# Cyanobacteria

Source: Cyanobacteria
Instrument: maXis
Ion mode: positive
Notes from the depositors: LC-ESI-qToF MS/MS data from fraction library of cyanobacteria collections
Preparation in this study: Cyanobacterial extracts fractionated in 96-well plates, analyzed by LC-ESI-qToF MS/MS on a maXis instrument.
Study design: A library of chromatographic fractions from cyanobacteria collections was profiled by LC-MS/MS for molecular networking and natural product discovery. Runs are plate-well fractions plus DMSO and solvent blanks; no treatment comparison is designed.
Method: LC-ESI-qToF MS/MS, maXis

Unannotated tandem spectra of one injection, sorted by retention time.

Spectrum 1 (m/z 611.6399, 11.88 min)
231.215	39
237.273	39
247.247	42
262.323	46
265.269	47
271.288	36
278.284	41
290.311	41
291.336	38
331.359	53
335.336	36
337.357	38
353.417	37
355.358	41
397.487	40
489.583	36
520.676	37
522.199	43
566.336	37
568.778	36
569.661	100
570.657	55
575.774	47
590.760	51
608.800	45
609.722	90
609.752	56
609.765	91

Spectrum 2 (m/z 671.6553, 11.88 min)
147.184	18
227.061	33
231.218	20
253.265	17
288.330	18
309.368	19
325.355	18
333.364	27
333.405	26
361.373	18
364.107	18
535.701	17
545.640	17
571.759	22
576.692	18
583.677	27
597.536	28
603.751	21
604.752	22
605.776	37
606.770	25
618.297	20
623.078	18
636.760	22
668.811	25
668.892	26
669.601	45
669.789	100

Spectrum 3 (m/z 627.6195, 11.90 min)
131.148	7
315.344	100
316.348	19
317.357	14
335.418	7
343.392	7
353.438	8
371.403	22
373.421	8
499.581	9
520.836	8
536.744	9
546.688	8
563.704	9
591.643	8
610.788	14
617.185	9
623.005	7
624.773	12
625.772	21
625.895	14
625.939	7

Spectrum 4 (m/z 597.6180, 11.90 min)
159.039	26
161.183	23
191.176	26
201.186	27
227.064	49
233.291	26
240.066	30
263.266	23
295.083	42
305.369	33
317.360	27
318.281	24
320.234	33
338.419	22
341.373	52
345.368	28
351.392	25
363.096	23
370.436	30
453.273	23
474.232	23
546.534	25
553.701	23
555.708	24
594.765	23
595.008	25
595.474	22
595.729	100

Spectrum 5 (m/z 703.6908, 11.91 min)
131.114	20
137.124	24
154.166	25
159.042	32
218.203	20
227.059	84
289.325	25
295.090	29
311.315	24
317.366	20
351.425	23
363.097	29
364.358	21
379.438	22
391.443	32
419.503	22
431.127	100
567.160	34
571.741	24
589.698	39
590.703	22
633.777	29
635.705	21
700.768	58
701.552	23
701.776	78
701.833	61
701.890	30

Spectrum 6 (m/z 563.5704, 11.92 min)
159.043	22
189.216	19
197.887	17
215.234	21
223.093	14
226.218	15
227.062	50
256.300	16
279.326	35
288.235	21
295.077	18
307.306	18
307.376	14
311.308	16
324.315	19
363.102	54
380.734	14
418.266	15
431.122	49
474.097	15
479.563	22
509.602	17
520.836	19
560.677	24
560.714	20
561.687	100
561.765	24
563.572	23

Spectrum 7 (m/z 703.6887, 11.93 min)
159.044	20
227.059	52
269.312	19
307.316	21
325.280	26
364.368	24
391.432	65
392.423	22
403.437	20
407.475	24
429.472	28
431.121	100
457.491	24
468.534	23
495.505	22
507.608	20
567.163	38
584.656	20
589.684	22
590.686	24
613.771	35
635.203	21
635.303	20
676.844	20
688.623	24
700.777	45
701.773	65
701.829	30

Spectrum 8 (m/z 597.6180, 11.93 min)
163.190	19
174.173	31
177.207	24
191.231	21
227.061	36
238.221	22
271.328	21
277.282	19
295.075	37
295.360	23
301.333	23
315.336	22
326.390	27
341.372	54
343.392	39
427.506	21
433.143	22
466.528	21
512.590	21
524.404	19
529.614	25
530.659	24
541.857	20
566.038	23
595.619	25
595.726	100
595.848	20
595.925	39

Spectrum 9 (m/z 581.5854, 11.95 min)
103.027	30
245.213	28
275.324	29
277.346	31
295.302	25
298.334	30
299.305	35
311.150	24
311.333	41
317.290	26
325.401	26
331.351	25
371.752	28
382.449	24
399.493	29
424.134	32
480.665	33
520.845	26
523.652	25
524.723	25
536.823	56
537.837	24
539.871	32
543.670	24
552.854	30
567.782	27
579.133	25
579.746	100

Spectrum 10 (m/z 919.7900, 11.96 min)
159.039	69
227.059	37
302.357	26
339.272	29
375.427	29
376.434	26
395.432	26
485.189	29
521.502	33
577.510	31
591.557	29
606.621	29
609.526	39
615.756	27
642.574	27
643.617	35
647.802	72
648.808	40
782.865	27
859.958	28
873.849	38
882.946	32
885.964	28
901.958	27
903.983	40
916.995	27
917.125	31
917.984	100

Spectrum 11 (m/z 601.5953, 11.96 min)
46.031	29
109.149	32
131.146	30
139.137	35
141.088	36
159.142	32
175.209	33
201.174	39
214.259	30
219.278	31
220.083	32
275.333	47
293.352	41
295.082	30
299.332	32
326.312	31
339.353	30
341.369	32
361.405	51
363.103	60
444.835	36
448.458	32
475.523	41
505.695	32
568.765	33
587.757	63
598.756	65
599.763	100

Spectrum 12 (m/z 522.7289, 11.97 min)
111.098	25
217.025	23
240.269	22
248.224	25
273.319	33
279.322	30
330.999	35
331.362	25
347.421	27
349.721	24
362.274	24
363.378	25
381.713	23
436.477	22
447.017	24
457.682	24
480.739	24
481.563	25
507.564	24
519.625	29
519.685	25
519.743	40
520.689	29
520.732	24
520.834	100

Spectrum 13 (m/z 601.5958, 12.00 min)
105.119	20
151.143	20
161.205	20
186.226	18
214.230	18
219.278	20
236.280	19
252.293	18
275.337	31
286.915	18
291.331	28
293.351	42
317.350	21
320.386	19
345.375	18
349.406	35
354.409	20
459.217	19
475.547	22
480.682	19
482.237	19
527.665	19
533.681	21
539.732	18
588.758	32
598.764	40
599.644	21
599.757	100

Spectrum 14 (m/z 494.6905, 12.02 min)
159.042	28
188.107	40
227.057	100
279.260	30
289.937	32
295.078	29
298.078	35
357.830	30
396.801	39
403.483	28
414.466	36
417.422	33
454.513	29
470.827	38
471.419	27
490.515	28
491.692	32
492.519	27
492.665	37
492.787	42

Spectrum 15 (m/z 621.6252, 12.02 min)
175.198	11
205.254	9
207.199	16
215.185	9
222.231	9
227.052	9
234.288	11
235.246	14
261.275	9
263.287	9
264.332	9
275.332	9
333.408	18
337.326	10
351.418	13
358.399	9
363.428	13
367.398	12
379.424	9
380.431	11
463.525	9
519.613	22
520.621	13
533.632	9
545.684	9
594.577	11
618.782	48
619.785	100

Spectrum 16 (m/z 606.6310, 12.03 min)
125.153	5
135.147	6
151.181	6
189.217	7
263.284	6
277.345	11
291.334	6
293.346	6
308.335	5
341.377	5
347.386	8
348.419	5
349.405	8
351.424	19
352.420	5
400.876	5
452.668	5
482.790	5
517.694	6
519.149	5
569.658	11
570.646	5
587.747	8
588.409	6
589.768	14
603.749	100
604.754	77
604.835	7

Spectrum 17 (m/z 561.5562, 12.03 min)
145.191	26
159.035	28
171.179	36
171.200	36
192.231	32
201.132	100
236.913	38
262.303	38
263.252	25
290.357	27
318.336	25
345.414	37
359.383	26
389.471	27
445.492	35
461.447	27
474.458	26
479.565	60
497.942	28
501.686	29
504.663	44
535.515	31
545.716	28
558.832	52
559.653	56
559.699	76
559.832	51
561.563	26

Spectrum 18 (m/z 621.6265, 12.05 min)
207.198	15
208.203	7
211.162	9
221.256	6
223.238	5
235.243	9
236.250	7
257.234	5
264.322	8
292.338	6
333.403	5
351.423	8
363.367	4
363.424	7
365.384	4
367.404	4
380.427	5
421.084	5
519.610	10
521.649	4
552.714	4
557.706	4
561.722	4
563.742	4
618.776	27
619.743	24
619.788	100
619.949	6

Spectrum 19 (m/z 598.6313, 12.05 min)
117.129	25
140.143	27
149.094	25
163.198	26
227.062	25
232.152	25
236.294	29
239.298	30
286.315	100
287.320	43
291.295	29
294.358	31
301.305	28
307.348	31
315.349	34
319.377	44
341.421	27
345.407	45
363.102	35
373.415	54
374.417	44
385.417	28
431.115	25
529.730	25
533.664	42
538.950	28
596.729	74
596.916	37

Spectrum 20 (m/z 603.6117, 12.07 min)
159.040	1
193.219	1
219.276	2
227.242	1
265.305	1
275.336	3
291.333	7
318.995	1
344.394	1
345.346	1
346.369	2
347.383	2
349.400	2
351.427	2
431.121	2
515.579	2
516.604	1
527.660	1
533.673	1
535.767	1
583.752	1
587.752	3
588.754	3
589.767	3
600.723	2
600.788	9
601.738	100
603.603	1

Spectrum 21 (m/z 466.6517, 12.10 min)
115.129	70
149.091	90
189.229	90
194.204	72
213.221	66
257.234	74
277.793	98
288.847	70
327.329	78
329.103	86
354.960	94
380.430	92
389.845	100
436.838	76
463.521	66
464.702	76
464.735	72

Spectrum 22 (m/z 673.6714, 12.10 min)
249.260	22
340.361	23
375.426	20
407.501	22
408.448	31
409.447	27
438.729	31
444.443	60
446.438	51
507.651	23
540.661	22
543.625	32
546.683	27
547.666	21
556.713	21
575.750	21
587.715	23
603.747	100
604.758	31
605.765	47
615.770	24
627.764	23
656.799	25
670.287	33
670.735	24
670.885	23
671.811	89
671.924	21

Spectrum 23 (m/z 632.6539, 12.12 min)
159.041	24
202.136	7
207.206	8
209.214	7
211.194	7
227.061	22
228.073	8
231.256	8
287.305	7
316.349	7
317.295	9
334.403	9
350.382	8
363.105	22
375.424	8
376.432	7
431.122	14
524.857	10
533.633	9
545.001	9
569.646	9
598.682	8
611.793	9
615.813	7
629.500	7
629.783	100
630.518	10
630.788	53

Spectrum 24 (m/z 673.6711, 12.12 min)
236.257	32
301.331	33
331.344	36
333.366	60
389.458	50
407.481	45
427.473	41
444.442	40
445.449	49
446.447	36
503.574	36
547.669	49
548.667	38
559.704	32
578.154	35
583.694	31
587.717	57
588.719	61
599.900	29
603.755	52
604.759	30
605.758	39
615.768	35
655.810	45
656.820	39
670.796	46
671.737	100
671.820	87

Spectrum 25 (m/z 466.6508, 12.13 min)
125.112	51
159.042	46
205.262	58
227.070	100
232.168	46
251.246	82
253.244	48
310.734	63
351.042	44
400.334	54
415.991	47
431.688	48

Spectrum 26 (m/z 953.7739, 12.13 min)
480.440	28
483.441	51
495.477	32
509.456	23
521.471	68
522.482	100
524.490	28
525.508	25
552.508	46
553.508	50
554.515	26
559.664	25
568.487	27
569.501	38
591.551	33
597.536	58
598.527	44
602.541	26
613.546	24
622.567	24
656.570	27
657.579	34
675.593	23
918.972	24
921.957	26
951.006	25
951.084	30
952.017	51

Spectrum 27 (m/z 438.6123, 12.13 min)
264.774	76
362.386	90
366.247	100
367.055	71
392.470	64
406.408	74
436.458	72
436.508	62

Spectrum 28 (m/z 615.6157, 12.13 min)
147.108	26
149.165	23
167.183	24
173.213	23
175.128	29
179.204	27
207.198	87
208.227	24
236.278	23
255.320	23
301.355	23
322.329	26
341.128	23
342.354	24
350.394	26
357.395	26
360.429	23
547.751	35
559.730	24
574.755	24
580.665	23
612.787	100
613.168	23
613.643	33
613.684	33
613.748	33
613.789	85
613.958	32

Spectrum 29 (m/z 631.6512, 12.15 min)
159.043	19
227.062	39
235.247	6
260.263	8
277.315	7
316.354	11
318.326	6
363.107	13
373.423	7
374.439	9
375.431	6
379.429	10
421.501	9
431.126	14
431.516	7
432.134	9
442.507	8
499.138	6
502.677	8
503.905	6
561.705	6
576.754	7
602.641	7
608.314	6
616.818	6
617.758	8
628.770	40
629.786	100

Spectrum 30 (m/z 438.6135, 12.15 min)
159.042	74
290.212	100
301.035	61
301.332	67
346.300	69
371.338	71
399.201	57
436.426	57

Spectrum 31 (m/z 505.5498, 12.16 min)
111.137	29
177.206	24
184.980	24
250.279	20
251.067	27
329.323	21
365.357	27
371.344	48
389.037	22
419.476	22
441.520	24
479.120	24
484.719	23
489.816	30
500.573	25
502.596	17
502.658	24
502.755	17
503.570	39
503.654	100
503.758	26

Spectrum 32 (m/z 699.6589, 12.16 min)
159.041	31
171.870	9
211.166	9
227.063	37
311.314	25
358.395	9
363.103	12
391.449	10
431.122	33
433.503	10
444.442	19
446.438	14
499.144	10
565.753	10
569.690	9
572.721	10
615.756	9
618.758	9
628.776	9
629.845	11
630.797	13
631.801	100
632.808	42
633.811	20
654.787	12
696.831	11
697.849	19
697.909	19

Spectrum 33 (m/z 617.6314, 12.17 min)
153.131	8
176.119	8
177.174	8
205.215	9
207.201	100
227.062	12
235.210	9
235.249	12
247.284	8
267.208	8
359.442	8
361.414	17
363.427	13
367.393	8
372.435	8
379.433	9
407.502	8
441.516	8
446.547	27
519.622	9
520.636	11
533.502	9
574.773	9
579.628	8
586.112	8
606.152	8
614.787	9
615.764	51

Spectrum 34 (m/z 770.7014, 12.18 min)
159.044	16
195.093	12
221.161	11
227.062	100
235.274	12
313.327	12
345.327	11
351.414	14
363.113	23
377.393	11
389.363	12
409.405	11
431.125	36
455.513	12
492.530	42
499.147	41
501.603	11
522.023	15
546.595	12
567.175	22
631.808	22
632.813	33
635.192	14
642.859	11
703.214	15
768.890	23
768.951	18
768.987	16

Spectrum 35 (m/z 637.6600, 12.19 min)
123.143	19
137.130	22
159.046	24
159.186	22
164.180	19
211.198	30
224.189	22
227.063	74
228.074	20
295.087	26
297.093	21
305.354	19
309.348	26
329.339	33
335.345	21
345.386	21
363.106	100
431.129	23
432.137	24
499.151	25
563.611	21
567.707	18
613.699	23
634.727	22
634.770	23
635.643	27
635.744	18
635.804	55

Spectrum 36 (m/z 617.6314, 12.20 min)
147.191	5
149.164	11
166.182	7
207.200	100
208.205	18
227.062	10
235.248	9
264.324	14
281.264	5
291.334	15
293.352	25
295.364	5
312.358	6
329.356	5
356.774	5
357.331	6
360.389	7
363.398	7
364.433	6
366.385	6
393.431	6
446.545	12
447.547	7
528.744	5
573.762	6
587.408	5
614.790	6
615.765	65

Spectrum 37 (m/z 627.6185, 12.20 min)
143.142	16
263.304	18
273.285	15
275.256	15
277.948	15
301.365	23
315.347	97
316.350	25
317.366	33
319.378	19
351.424	16
371.403	29
372.158	16
372.409	17
373.415	40
375.429	18
495.437	15
512.619	15
545.631	17
565.583	16
575.737	15
591.786	19
624.777	45
624.809	19
624.945	49
625.807	100
625.966	33

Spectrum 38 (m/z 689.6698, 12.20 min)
147.191	10
149.173	11
164.154	14
183.105	11
185.148	11
227.062	11
260.318	11
263.262	13
302.370	11
304.346	11
360.412	10
366.267	11
415.490	12
433.468	18
435.454	11
442.482	12
491.510	18
530.709	11
559.692	10
587.751	13
606.857	10
619.788	18
628.677	10
644.848	12
680.976	11
686.781	25
686.880	18
687.857	100

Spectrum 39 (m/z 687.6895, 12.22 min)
95.132	10
121.158	9
200.808	9
227.063	12
349.367	31
350.374	9
353.433	11
357.382	13
377.421	11
400.485	9
460.457	13
463.521	10
477.551	12
491.512	10
532.387	9
549.752	9
557.697	14
599.715	13
611.724	11
617.763	17
621.777	11
628.756	10
631.796	9
642.756	11
667.682	10
684.835	13
685.772	100
685.836	30

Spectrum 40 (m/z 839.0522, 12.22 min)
149.163	10
159.041	31
227.062	100
227.097	9
228.068	10
258.236	9
277.274	10
294.076	12
295.303	9
347.296	10
363.095	9
391.891	9
421.405	10
432.130	13
500.419	11
531.649	9
537.595	10
567.165	27
601.734	9
631.802	13
632.804	17
635.195	14
703.210	13
743.779	10
798.002	12
835.916	11
836.008	10
836.992	9

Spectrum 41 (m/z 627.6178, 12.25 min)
227.062	9
277.315	5
315.348	13
316.355	4
317.365	8
319.383	10
351.426	4
373.424	6
375.437	7
445.373	6
454.855	4
520.836	4
563.706	6
563.747	5
573.771	6
578.708	4
586.796	5
589.741	5
591.792	5
623.776	7
624.780	11
624.813	13
624.948	8
625.619	5
625.714	4
625.808	100
625.883	5
625.971	6

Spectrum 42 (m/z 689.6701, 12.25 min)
214.148	19
221.129	21
248.211	19
250.286	19
286.359	19
301.362	22
306.378	18
309.296	19
320.361	23
326.293	26
349.370	76
350.375	25
421.100	29
425.447	21
434.454	19
478.466	32
521.655	19
551.680	20
558.716	19
590.708	23
621.765	22
641.761	34
652.776	19
660.773	31
686.783	38
687.618	20
687.779	23
687.849	100

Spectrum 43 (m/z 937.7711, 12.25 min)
227.063	100
489.669	36
495.481	36
509.467	63
522.854	34
524.504	63
536.471	36
537.503	42
539.485	37
542.474	32
554.489	40
554.528	41
581.534	32
582.535	36
591.554	33
595.543	43
596.556	39
610.547	34
622.548	47
627.552	59
640.569	77
659.596	36
669.592	51
833.937	33
919.975	65
934.052	38
935.012	48
936.021	75

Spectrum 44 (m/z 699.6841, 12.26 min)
159.042	12
160.049	9
227.062	54
281.248	7
292.350	8
295.081	9
319.385	8
333.370	7
357.375	26
363.108	19
365.373	9
383.703	7
431.129	36
492.584	7
499.145	11
567.161	12
614.770	11
616.098	7
629.790	11
630.792	9
631.806	100
632.810	40
633.760	9
634.826	8
635.782	8
635.837	8
697.843	8
697.876	26

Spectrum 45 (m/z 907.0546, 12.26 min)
159.040	9
163.146	10
227.063	100
244.281	11
316.326	10
363.112	14
431.129	15
460.456	12
488.497	10
492.494	14
494.805	26
499.144	25
521.501	12
522.596	10
536.048	10
555.535	10
575.546	16
576.543	17
606.587	15
631.805	18
635.192	25
636.215	10
661.629	13
662.621	14
771.234	14
881.264	10
904.024	35
905.008	13

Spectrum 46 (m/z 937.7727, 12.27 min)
227.065	25
494.483	26
495.486	36
496.491	19
509.475	37
521.483	20
522.486	18
524.502	31
525.514	20
536.471	42
537.516	16
553.520	34
554.494	30
567.508	19
581.535	20
593.534	22
596.560	49
597.562	23
609.538	29
622.554	44
623.555	17
640.575	34
657.619	22
669.595	20
919.989	20
920.984	25
935.023	16
936.038	100

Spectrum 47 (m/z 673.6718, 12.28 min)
129.007	30
138.101	34
191.163	30
194.222	30
208.204	33
223.239	41
225.160	31
235.247	40
243.136	30
333.369	71
343.398	46
345.386	35
361.417	100
362.420	40
417.465	34
546.659	45
548.717	36
556.713	39
580.730	40
585.732	46
586.751	46
606.799	31
627.777	47
628.780	63
634.933	31
642.607	34
655.816	31
671.851	62

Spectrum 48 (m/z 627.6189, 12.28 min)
141.078	9
158.192	8
159.195	11
215.217	9
228.233	8
235.254	11
301.355	8
315.354	28
317.364	24
318.368	9
319.389	12
333.331	8
344.140	12
351.433	9
366.278	10
371.405	9
375.432	11
429.513	9
443.538	9
457.537	10
524.117	8
557.338	10
569.786	10
603.924	9
621.725	10
624.784	15
624.956	16
625.814	100

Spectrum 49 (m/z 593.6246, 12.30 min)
127.065	30
193.200	25
261.320	25
281.283	29
305.283	28
313.234	32
319.381	27
341.381	26
356.273	40
368.441	33
378.456	33
389.042	27
427.999	29
457.073	33
460.535	34
477.583	26
481.682	28
482.936	28
507.828	27
515.605	27
574.758	30
589.755	26
590.700	35
590.752	62
590.804	29
591.697	29
591.758	72
591.795	100

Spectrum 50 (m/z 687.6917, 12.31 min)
191.201	23
207.201	27
237.228	27
279.220	24
282.289	25
337.377	23
347.390	23
349.371	30
375.436	90
376.443	30
379.277	23
391.399	24
393.422	23
423.518	44
430.474	31
431.498	44
499.131	23
532.628	25
545.477	25
547.680	31
617.782	35
641.799	28
641.869	26
674.836	24
684.908	32
685.777	100
685.849	25
685.866	52

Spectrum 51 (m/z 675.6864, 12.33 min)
138.101	17
159.053	14
206.198	14
207.203	62
246.240	15
247.252	38
247.287	13
277.317	16
317.369	12
333.372	87
339.098	13
343.401	12
361.415	16
419.516	13
465.535	15
506.652	19
547.675	23
555.722	14
585.749	16
587.746	17
589.737	28
605.778	16
607.809	13
618.786	14
629.789	23
657.837	16
672.828	19
673.840	100
